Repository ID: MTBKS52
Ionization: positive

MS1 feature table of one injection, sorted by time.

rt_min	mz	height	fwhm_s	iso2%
16.29	591.563	2.7e1	6	-
16.30	551.529	2.5e1	2	-
16.30	740.745	7.1e0	6	-
16.30	605.567	2.8e1	5	-
16.30	563.530	2.4e1	11	-
16.30	692.687	2.2e1	4	-
16.30	273.164	1.5e1	6	-
16.30	498.506	1.5e1	5	-
16.30	506.479	1.3e1	4	-
16.31	562.537	3.1e1	9	-
16.31	650.655	3.0e1	8	-
16.31	619.594	2.8e1	8	-
16.31	534.493	1.9e1	3	-
16.31	136.026	1.7e1	6	-
16.32	552.550	3.4e1	4	-
16.32	646.616	2.6e1	4	-
16.32	546.484	1.7e1	3	-
16.32	100.011	9.0e0	5	-
16.33	660.640	3.0e1	8	-
16.33	603.557	2.4e1	3	-
16.33	413.259	1.8e1	4	-
16.33	928.258	1.3e1	5	-
16.33	715.631	9.1e0	9	-
16.34	646.627	3.0e1	11	-
16.34	635.612	2.3e1	4	-
16.34	609.620	2.2e1	5	-
16.34	170.098	1.1e1	6	-
16.35	139.993	3.2e1	4	-
16.35	182.195	1.9e1	3	-
16.35	613.548	1.8e1	3	-
16.35	136.020	1.6e1	2	-
16.35	523.510	1.5e1	2	-
16.35	245.888	1.4e1	9	-
16.35	554.568	2.9e1	3	-
16.35	143.961	2.7e1	5	-
16.35	615.567	2.2e1	8	-
16.35	617.567	1.8e1	4	-
16.35	687.675	1.3e1	6	-
16.35	130.164	5.1e0	5	-
16.36	536.520	2.4e1	8	-
16.36	591.571	2.1e1	5	-
16.36	572.531	1.6e1	4	-
16.36	217.107	1.5e1	3	-
16.36	711.649	1.1e1	6	-
16.36	282.227	5.1e0	5	-
16.37	590.572	3.2e1	8	-
16.37	642.593	2.1e1	4	-
16.37	539.534	1.8e1	3	-
16.37	679.687	1.5e1	5	-
16.37	571.477	1.1e1	4	-
16.37	507.478	9.1e0	4	-
16.37	185.116	9.1e0	5	-
16.38	604.592	3.6e1	6	-
16.38	620.606	3.6e1	9	-
16.38	612.180	2.9e1	4	-
16.38	616.576	2.8e1	9	-
16.38	605.579	2.6e1	5	-
16.38	674.653	2.5e1	3	-
16.38	619.580	2.2e1	4	-
16.38	496.488	2.1e1	7	-
16.38	577.560	2.0e1	5	-
16.38	149.025	1.5e1	8	-
16.38	653.565	9.1e0	4	-
16.39	637.625	2.3e1	4	-
16.39	544.484	1.1e1	3	-
16.40	623.635	2.6e1	9	-
16.40	644.607	2.5e1	7	-
16.40	665.643	2.1e1	4	-
16.40	522.497	1.9e1	5	-
16.40	519.462	1.1e1	6	-
16.40	223.985	1.1e1	5	-
16.40	422.352	8.1e0	3	-
16.41	639.646	1.6e1	7	-
16.41	141.990	1.2e1	3	-
16.41	551.534	1.9e1	5	-
16.42	630.597	2.7e1	8	-
16.42	243.885	2.3e1	8	-
16.42	680.677	2.0e1	3	-
16.42	659.628	1.7e1	3	-
16.42	671.628	1.6e1	5	-
16.42	105.955	1.4e1	3	-
16.43	548.515	2.7e1	5	-
16.43	638.221	2.5e1	6	-
16.43	633.595	2.4e1	6	-
16.43	563.523	2.3e1	8	-
16.43	625.204	1.4e1	8	-
16.44	576.554	3.2e1	6	-
16.44	579.561	2.3e1	5	-
16.45	664.665	3.6e1	5	-
16.45	552.555	3.1e1	10	-
16.45	634.624	3.1e1	4	-
16.45	182.191	2.6e1	8	-
16.45	617.572	2.1e1	4	-
16.45	561.520	1.5e1	4	-
16.45	535.500	1.3e1	4	-
16.45	525.523	1.3e1	8	-
16.45	626.195	1.2e1	7	-
16.46	636.636	3.1e1	7	-
16.46	112.088	1.4e1	6	-
16.46	527.537	1.2e1	8	-
